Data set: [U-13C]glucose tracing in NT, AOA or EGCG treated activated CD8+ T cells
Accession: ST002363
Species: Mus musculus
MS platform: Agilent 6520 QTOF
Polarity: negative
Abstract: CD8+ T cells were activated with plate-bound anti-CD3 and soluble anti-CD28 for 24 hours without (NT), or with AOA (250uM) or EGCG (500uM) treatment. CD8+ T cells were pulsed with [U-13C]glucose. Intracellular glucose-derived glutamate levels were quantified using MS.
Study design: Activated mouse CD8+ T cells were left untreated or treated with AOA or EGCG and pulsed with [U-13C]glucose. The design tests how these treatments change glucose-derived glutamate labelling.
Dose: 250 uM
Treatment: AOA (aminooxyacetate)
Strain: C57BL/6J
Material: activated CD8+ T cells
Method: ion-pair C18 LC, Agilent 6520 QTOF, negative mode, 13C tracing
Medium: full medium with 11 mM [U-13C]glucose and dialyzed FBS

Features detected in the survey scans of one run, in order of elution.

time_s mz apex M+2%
387 1081.974 2.2e3 -
387 1194.605 2.1e3 -
387 882.041 2.1e3 -
387 1161.947 2.0e3 -
387 1394.538 2.0e3 -
387 1147.293 1.9e3 -
387 1201.932 1.9e3 -
387 316.910 1.8e3 -
387 1187.280 1.8e3 -
387 1241.916 1.8e3 -
387 867.386 1.6e3 -
387 1267.249 1.6e3 -
387 1227.261 1.6e3 -
387 218.933 1.5e3 -
387 1225.589 1.5e3 -
387 1281.905 1.4e3 -
387 952.694 1.4e3 -
387 1321.889 1.4e3 -
387 1307.232 1.3e3 -
387 1434.523 1.3e3 -
387 296.895 4.6e3 -
387 963.690 4.0e3 -
387 892.718 3.8e3 -
387 1023.669 3.5e3 -
387 954.688 3.2e3 -
387 947.360 3.2e3 -
387 987.346 3.1e3 -
387 1027.330 3.1e3 -
387 994.673 3.0e3 -
387 1017.972 3.0e3 -
387 1083.647 3.0e3 -
387 1067.319 2.6e3 -
387 980.019 2.6e3 -
387 922.027 2.4e3 -
387 1012.677 2.4e3 -
387 1107.304 2.4e3 -
387 940.036 2.3e3 -
387 874.712 2.2e3 -
387 1165.608 2.2e3 -
387 1020.002 2.2e3 -
387 1143.629 2.1e3 -
387 1099.974 2.1e3 -
387 652.800 2.1e3 -
387 1059.993 2.1e3 -
387 1203.609 2.0e3 -
387 1121.967 1.9e3 -
387 505.835 1.8e3 -
387 900.040 1.8e3 -
387 1139.962 1.8e3 -
387 1314.565 1.7e3 -
387 1179.950 1.6e3 -
387 772.758 1.6e3 -
387 436.869 1.5e3 -
387 832.733 1.5e3 -
387 1169.270 1.5e3 -
387 1354.550 1.5e3 -
387 1132.636 1.4e3 -
387 178.940 1.4e3 -
387 834.728 1.4e3 -
387 1263.588 1.3e3 -
387 1236.576 1.3e3 -
387 915.363 1.2e3 -
387 1219.936 1.2e3 -
387 972.692 1.2e3 -
387 289.058 2.3e3 -
387 287.051 1.9e3 -
387 290.062 1.4e3 -
387 277.032 3.3e3 -
387 194.029 2.1e3 -
387 196.036 1.5e3 -
388 201.070 1.8e3 -
388 179.055 1.8e3 -
388 149.054 3.6e3 -
388 424.996 1.1e3 -
388 184.072 3.1e3 -
388 446.977 2.4e3 -
388 544.954 2.2e3 -
388 560.785 1.8e3 -
388 566.934 1.8e3 -
388 642.751 3.5e3 -
388 680.747 1.7e3 -
388 751.720 1.3e3 -
388 664.738 1.2e3 -
388 186.938 1.2e3 -
389 328.879 2.8e3 -
389 904.651 1.7e3 -
389 298.066 1.7e3 -
389 1002.629 1.3e3 -
389 522.792 3.3e3 -
389 544.775 1.8e3 -
389 800.705 1.7e3 -
389 464.852 1.8e3 -
389 448.839 3.4e3 -
389 322.913 2.6e3 -
389 732.719 1.3e3 -
389 606.792 1.2e3 -
390 396.863 2.2e3 -
390 180.973 1.9e3 -
390 710.737 1.8e3 -
390 154.966 1.3e3 -
390 536.782 1.2e3 -
390 470.819 1.9e3 -
390 378.136 1.4e3 -
390 390.900 1.4e3 -
390 306.898 4.4e3 -
390 784.687 1.6e3 -
391 134.865 1.9e3 -
391 467.839 1.2e3 -
391 374.885 2.0e3 -
391 536.788 1.3e3 -
391 274.887 1.8e3 -
392 957.969 2.7e3 -
392 156.925 1.7e3 -
392 394.845 1.7e3 -
392 102.956 1.6e3 -
392 132.867 2.0e3 -
393 132.944 1.4e3 -
393 210.963 3.0e3 -
393 111.019 4.3e3 -
393 295.077 2.6e3 -
393 236.015 1.5e3 -
393 179.056 1.5e3 -
394 647.862 2.3e3 -
394 363.980 2.2e3 -
394 291.063 1.5e3 -
394 201.070 1.2e3 -
394 527.903 3.4e3 25
394 269.014 2.9e3 -
394 194.030 2.9e3 -
394 204.006 1.6e3 -
394 767.818 1.6e3 -
394 386.973 1.4e3 -
394 398.088 1.1e3 -
394 387.971 2.5e3 -
394 168.027 2.1e3 -
394 625.877 2.0e3 -
394 696.936 1.5e3 -
394 271.019 1.3e3 -
394 718.919 1.2e3 -
394 669.844 1.2e3 -
394 435.039 3.7e3 -
394 270.011 2.9e3 -
394 576.981 2.9e3 -
394 437.045 2.0e3 -
394 204.003 1.6e3 -
394 578.990 1.6e3 -
394 598.964 1.5e3 -
394 409.951 1.4e3 -
394 361.055 1.4e3 -
394 388.977 1.3e3 -
395 339.068 3.8e3 -
395 359.044 2.5e3 -
395 479.003 2.5e3 -
395 459.028 2.2e3 35
395 320.098 4.0e3 -
395 340.073 1.9e3 -
395 341.076 1.8e3 -
395 248.036 3.5e3 -
395 104.062 2.5e3 -
395 131.046 2.4e3 -
395 105.066 2.1e3 -
395 737.011 1.3e3 -
395 247.032 3.9e3 -
395 687.934 2.0e3 -
395 785.910 1.8e3 -
395 617.050 1.7e3 51
395 807.889 1.5e3 -
396 567.976 3.5e3 30
396 497.092 3.5e3 -
396 450.021 2.0e3 25
396 132.048 1.8e3 -
396 499.098 1.7e3 -
396 249.038 1.5e3 -
396 799.063 1.5e3 66
396 679.105 2.5e3 44
396 897.041 2.0e3 -
396 332.069 1.2e3 -
396 899.045 1.2e3 46
396 755.101 4.4e3 49
396 272.089 2.9e3 23
396 331.063 1.4e3 -
397 661.135 2.4e3 30
397 288.066 1.8e3 -
397 875.058 2.0e3 -
397 385.081 1.6e3 -
397 430.046 2.3e3 -
398 643.970 2.5e3 -
398 502.033 1.5e3 -
398 665.953 3.1e3 33
398 196.035 2.1e3 -
398 154.974 1.7e3 -
398 412.882 1.1e3 -
399 674.781 2.6e3 -
399 210.963 3.2e3 -
399 236.021 1.9e3 -
399 74.024 1.5e3 -
399 794.740 1.3e3 -
399 357.968 2.6e3 -
399 287.985 1.5e3 -
399 132.946 1.3e3 -
